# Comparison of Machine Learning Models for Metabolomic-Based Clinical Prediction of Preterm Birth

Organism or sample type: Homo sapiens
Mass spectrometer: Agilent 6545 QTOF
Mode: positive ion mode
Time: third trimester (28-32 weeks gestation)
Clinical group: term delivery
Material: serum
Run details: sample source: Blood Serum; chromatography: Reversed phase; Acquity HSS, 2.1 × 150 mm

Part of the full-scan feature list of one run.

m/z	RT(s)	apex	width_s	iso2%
202.113	338	9.4e2	3	-
434.159	338	8.7e2	2	-
213.110	339	3.9e3	4	-
235.092	339	1.5e3	4	-
218.087	339	1.3e3	3	-
161.065	339	1.2e3	4	-
217.081	339	8.1e2	4	-
105.033	339	7.2e2	5	-
198.073	339	6.8e2	3	-
321.129	339	6.0e2	7	-
136.056	340	6.1e2	5	-
419.224	340	1.8e3	9	-
186.221	340	7.6e2	4	-
177.088	340	1.7e3	4	-
167.117	340	8.2e2	5	-
184.206	341	7.7e2	3	-
234.112	341	6.7e2	4	-
447.255	341	6.0e2	8	-
142.122	342	1.3e3	5	-
416.315	342	1.7e3	3	-
128.107	342	9.3e2	3	-
181.120	342	5.7e2	4	-
655.386	342	9.2e2	7	-
475.206	343	1.0e3	3	-
488.342	343	9.7e2	8	-
207.159	344	1.4e3	3	-
192.065	344	5.7e2	3	-
247.153	345	6.4e2	4	-
312.216	345	1.0e3	3	-
245.174	346	4.6e3	3	-
463.250	346	1.9e3	7	-
153.128	346	1.7e3	3	-
227.164	346	7.6e2	4	-
263.184	346	7.0e2	3	-
489.161	346	6.6e2	5	-
355.126	346	1.8e3	4	-
144.982	346	1.3e3	60	-
151.070	346	1.1e3	4	-
135.117	346	7.3e2	3	-
301.118	347	8.6e2	3	-
210.111	347	1.9e3	3	-
315.176	347	7.6e2	4	-
155.047	347	6.2e2	4	-
98.984	347	2.6e3	3	-
309.226	347	7.3e2	7	-
361.202	347	6.5e2	5	-
699.412	348	5.7e2	8	-
357.187	348	3.9e3	5	-
265.104	348	9.4e2	4	-
532.367	348	8.0e2	7	-
309.129	349	5.9e2	4	-
249.109	349	1.7e3	3	-
200.128	349	1.0e3	3	-
241.140	349	1.9e3	5	-
327.177	349	9.8e2	4	-
345.187	349	9.1e2	12	-
314.232	349	9.0e2	3	-
251.088	349	6.9e2	6	-
274.141	350	2.2e3	4	-
301.139	350	6.7e2	4	-
300.216	350	5.8e2	2	-
246.130	350	1.3e3	4	-
341.190	350	6.8e2	3	-
311.146	350	2.5e3	4	-
235.091	350	1.6e3	9	-
296.107	350	7.2e2	3	-
99.080	351	4.4e3	6	-
321.121	351	2.7e3	4	-
229.075	351	1.7e3	5	-
217.589	351	1.3e3	4	-
332.120	351	6.9e2	5	-
231.107	351	5.8e2	4	-
307.158	351	3.4e3	4	-
202.113	351	2.9e3	5	-
419.194	351	2.1e3	4	-
223.048	351	1.8e3	4	-
297.061	351	1.7e3	4	-
71.085	351	1.2e3	8	-
263.057	351	1.1e3	4	-
313.649	351	8.2e2	4	-
217.088	351	6.2e2	4	-
203.111	351	6.0e2	5	-
456.140	351	5.8e2	4	-
469.192	351	5.7e2	4	-
455.171	351	4.5e3	4	28
297.172	351	4.0e3	4	-
425.212	351	3.0e3	4	-
343.066	351	2.4e3	4	-
219.089	351	1.6e3	4	-
281.097	351	1.5e3	4	-
117.091	351	1.4e3	5	-
107.966	351	8.8e2	4	-
333.037	351	6.1e2	4	-
529.258	351	5.9e2	3	-
155.038	351	5.8e2	4	-
212.098	351	3.0e3	4	-
291.051	351	2.5e3	5	-
205.083	351	2.1e3	6	-
582.352	351	1.4e3	9	-
360.056	351	9.6e2	4	-
345.157	351	9.3e2	4	-
403.228	351	8.2e2	6	-
312.648	351	7.1e2	3	-
331.617	351	5.7e2	4	-
313.148	352	2.3e3	5	-
324.134	352	8.8e2	5	-
327.143	352	6.1e2	5	-
211.604	352	8.3e2	4	-
267.120	352	1.1e3	7	-
576.394	352	6.0e2	9	-
161.065	353	1.4e3	10	-
203.065	353	5.9e2	3	-
253.103	353	5.8e2	9	-
237.109	353	1.1e3	7	-
329.193	353	2.9e3	6	-
283.151	353	1.9e3	4	-
196.131	353	1.1e3	3	-
241.104	353	6.8e2	5	-
290.045	353	6.2e2	7	-
172.028	354	1.4e3	7	-
136.056	354	1.3e3	8	-
265.104	354	1.2e3	4	-
507.276	354	1.0e3	11	-
149.012	354	6.2e2	7	-
112.990	354	6.2e2	8	-
239.125	354	3.4e3	5	-
123.080	354	1.4e3	4	-
156.068	354	1.2e3	10	-
430.330	354	8.0e2	3	-
251.125	355	1.1e3	9	-
156.138	355	8.1e2	4	-
355.126	356	3.6e3	3	-
207.099	356	3.2e3	11	-
301.117	356	1.1e3	3	-
229.141	356	2.1e3	3	-
273.167	356	1.4e3	4	-
374.214	357	4.3e3	5	-
179.104	357	1.2e3	4	-
625.376	357	4.1e3	8	-
551.302	357	1.3e3	7	-
279.156	357	6.5e2	8	-
245.174	357	6.5e2	3	-
149.059	357	1.4e3	3	-
223.130	358	2.7e3	4	-
152.016	358	9.8e2	3	-
327.177	358	1.3e3	4	-
195.099	359	1.5e3	4	-
139.112	359	1.4e3	4	-
209.078	359	9.0e2	4	-
157.122	359	8.0e2	4	-
287.182	359	2.1e3	5	-
219.098	359	6.8e2	7	-
144.138	360	2.9e3	3	-
224.127	361	8.3e2	6	-
669.402	361	2.1e3	8	-
244.160	361	6.9e2	5	-
595.328	361	8.7e2	8	-
257.136	361	8.0e2	8	-
295.151	362	9.9e2	11	-
280.018	362	1.2e3	3	-
346.195	363	1.1e3	8	-
142.122	363	6.1e2	5	-
458.331	363	1.0e3	8	-
670.404	363	5.7e2	8	-
203.104	363	1.1e3	4	-
295.189	363	7.7e2	3	-
389.213	364	1.2e3	11	-
128.564	364	1.1e3	4	-
177.148	365	1.6e3	4	-
247.153	365	2.2e3	5	-
309.130	365	1.5e3	3	-
261.103	365	1.1e3	3	-
223.093	365	9.6e2	4	-
713.427	365	9.5e2	7	-
198.148	365	6.2e2	4	-
291.117	365	2.5e3	4	-
368.209	365	1.4e3	8	-
285.101	365	9.4e2	5	-
639.354	365	7.2e2	7	-
163.568	366	2.2e3	5	-
143.054	366	7.6e2	5	-
313.161	366	6.7e2	7	-
317.192	366	1.3e3	3	-
239.162	367	1.8e3	4	-
283.151	367	4.2e3	4	-
239.089	367	3.2e3	3	-
237.146	367	1.4e3	6	-
271.150	368	2.6e3	4	-
287.146	368	5.7e2	5	-
390.221	368	1.3e3	8	-
461.271	368	7.4e2	12	-
508.316	369	2.8e3	9	-
502.357	369	9.6e2	9	-
202.099	369	1.3e3	4	-
225.110	369	1.0e3	4	-
296.146	369	6.8e2	5	-
141.554	370	6.0e2	3	-
433.239	370	1.1e3	12	-
182.118	370	5.9e2	4	-
285.095	371	2.0e3	3	-
546.383	371	8.7e2	8	-
171.101	371	6.4e2	5	-
125.096	371	5.8e2	6	-
303.120	372	1.7e3	4	-
347.159	372	1.6e3	3	-
134.546	372	1.4e3	4	-
233.075	372	1.3e3	4	-
368.257	372	7.8e2	4	-
211.093	372	2.7e3	3	-
301.162	372	1.4e3	7	-
412.234	372	9.3e2	7	-
477.266	373	1.2e3	11	-
325.161	373	6.6e2	7	-
361.218	374	8.8e2	3	-
233.114	374	1.1e3	8	-
236.128	374	6.0e2	4	-
357.187	375	3.1e3	4	-
596.368	375	2.0e3	9	-
241.140	375	1.6e3	5	-
302.232	375	1.3e3	3	-
239.162	375	2.8e3	3	-
237.109	376	1.5e3	6	-
305.135	376	1.0e3	4	-
180.048	376	1.0e3	3	-
434.247	376	8.0e2	8	-
590.409	376	7.1e2	10	-
341.193	376	1.2e3	3	-
183.149	377	6.2e2	4	-
197.078	377	1.4e3	4	-
225.146	377	8.3e2	4	-
521.291	378	1.3e3	10	-
249.109	378	1.2e3	6	-
264.157	378	1.0e3	4	-
267.120	379	1.9e3	4	-
181.085	379	6.3e2	3	-
151.047	379	5.9e2	4	-
105.033	379	2.3e3	3	-
130.533	379	6.7e2	3	-
243.157	379	1.3e3	4	-
123.044	379	6.7e2	4	-
302.032	380	7.7e2	3	-
565.318	380	1.3e3	9	-
223.093	380	9.2e2	3	-
405.244	380	6.4e2	4	-
311.182	380	5.8e2	20	-
353.705	381	7.0e2	8	-
261.109	381	8.4e2	8	-
683.417	381	3.5e3	8	7
363.216	381	2.9e3	3	-
235.130	381	2.1e3	6	-
117.069	381	7.1e2	4	-
323.146	381	5.9e2	20	-
177.091	382	6.8e2	4	-
353.203	382	2.0e3	9	-
299.146	382	2.3e3	4	-
208.075	383	1.9e3	3	-
399.177	383	8.7e2	3	-
209.115	383	2.6e3	4	-
127.072	383	5.8e2	2	-
252.156	383	1.0e3	3	-
279.156	383	1.0e3	14	-
235.094	383	8.9e2	4	-
222.146	384	1.9e3	8	-
265.141	384	1.5e3	5	-
190.086	384	1.1e3	3	-
130.065	384	6.3e2	3	-
157.077	384	1.5e3	4	-
197.114	384	1.0e3	4	-
375.216	385	2.5e3	8	-
727.443	385	1.7e3	8	-
367.268	385	6.6e2	7	-
609.344	385	1.1e3	9	-
255.193	386	1.3e3	3	-
252.123	386	1.1e3	4	-
281.135	386	7.0e2	11	-
337.161	386	2.7e3	4	-
144.139	386	2.3e3	3	-
134.096	386	1.3e3	4	-
293.195	387	1.3e3	6	-
310.222	387	6.0e2	5	-
293.136	387	2.2e3	4	-
243.157	387	2.5e3	5	-
397.229	387	2.3e3	9	-
105.033	387	1.0e3	3	-
123.044	388	1.1e3	4	-
245.132	388	9.9e2	4	-
113.963	388	3.7e3	91	-
251.125	388	1.1e3	8	-
317.183	388	8.8e2	6	-
653.370	388	8.2e2	9	-
329.156	388	1.3e3	8	-
771.469	388	7.8e2	8	-
195.099	389	1.6e3	6	-
341.193	389	1.6e3	3	-
279.120	389	9.7e2	4	-
246.243	389	1.5e3	3	-
241.104	389	9.5e2	4	-
434.279	390	9.9e2	9	-
241.177	390	8.2e2	4	-
124.551	390	6.7e2	13	-
416.764	390	5.9e2	6	-
419.242	391	2.0e3	8	-
214.143	391	9.8e2	3	-
238.177	392	1.6e3	3	-
304.028	392	1.3e3	3	-
403.229	392	1.3e3	9	-
419.744	392	8.3e2	7	-
339.177	392	7.7e2	9	-
285.130	392	6.8e2	4	-
302.032	392	2.1e3	3	-
441.757	392	6.8e2	8	-
314.231	392	8.1e2	5	-
219.174	393	1.4e3	4	-
287.182	393	1.2e3	5	-
107.085	393	8.5e2	15	-
441.255	393	1.6e3	7	-
382.206	393	7.3e2	7	-
438.778	393	5.7e2	7	-
193.120	394	2.3e3	7	-
291.120	394	6.4e2	4	-
219.099	395	9.3e2	4	-
463.269	395	1.3e3	7	-
117.069	395	5.7e2	6	-
148.112	395	3.5e3	3	-
263.125	395	2.0e3	7	-
121.088	395	1.1e3	4	-
347.159	395	9.4e2	4	-
516.373	395	7.5e2	10	-
294.167	395	7.4e2	4	-
404.221	395	7.2e2	6	-
122.096	396	9.2e2	6	-
236.162	396	6.2e2	4	-
144.138	396	2.3e3	3	-
485.281	397	7.4e2	8	-
208.133	397	6.9e2	4	-
387.234	397	3.7e3	6	-
243.159	397	3.1e3	4	-
261.169	397	2.7e3	3	-
305.133	397	1.7e3	4	-
285.165	397	1.4e3	12	-
299.117	397	6.7e2	4	-
241.141	397	5.7e2	6	-
533.141	398	7.2e2	6	-
331.208	398	2.3e3	6	-
170.575	398	1.8e3	4	-
507.295	398	5.9e2	8	-
214.143	398	1.0e3	4	-
560.399	398	7.7e2	8	-
263.161	399	3.4e3	3	-
156.138	399	1.0e3	4	-
604.425	400	6.8e2	10	-
369.142	400	6.4e2	4	-
257.136	400	6.9e2	7	-
78.997	400	6.3e2	74	-
401.167	400	3.2e3	3	-
227.125	400	1.3e3	4	-
142.562	401	2.0e3	4	-
289.095	401	9.8e2	3	-
131.001	401	6.3e2	4	-
109.100	401	2.1e3	3	-
654.410	402	1.9e3	9	-
311.145	402	7.8e2	8	-
183.101	402	8.6e2	13	-
170.154	403	8.8e2	3	-
447.255	403	6.9e2	14	-
697.433	403	4.4e3	8	-
375.234	403	3.0e3	5	-
271.115	403	2.5e3	5	-
491.281	404	7.0e2	15	-
265.177	404	7.3e2	7	-
360.211	405	2.8e3	9	-
102.970	405	1.2e3	57	-
535.307	405	9.5e2	13	-
347.159	405	5.9e2	4	-
208.134	405	5.7e2	4	-
301.162	405	1.1e3	6	-
238.143	405	5.7e2	5	-
371.233	406	6.3e2	9	-
382.224	406	3.8e3	9	-
741.459	406	2.2e3	8	-
269.172	406	1.9e3	4	-
253.140	406	1.4e3	6	-
579.334	406	9.5e2	11	-
379.747	406	6.0e2	8	-
237.146	407	2.6e3	5	-
297.130	407	8.8e2	4	-
257.171	407	8.9e2	5	-
261.109	407	8.5e2	4	-
177.089	407	8.4e2	5	-
419.260	407	1.6e3	6	-
382.726	407	1.3e3	9	-
123.080	407	6.5e2	19	-
237.109	408	2.1e3	7	-
193.120	408	1.9e3	4	-
291.156	408	7.5e2	13	-
226.974	408	1.3e3	4	-
356.218	408	1.2e3	3	-
401.759	408	7.7e2	10	-
112.059	408	6.1e2	3	-
404.237	408	3.8e3	9	-
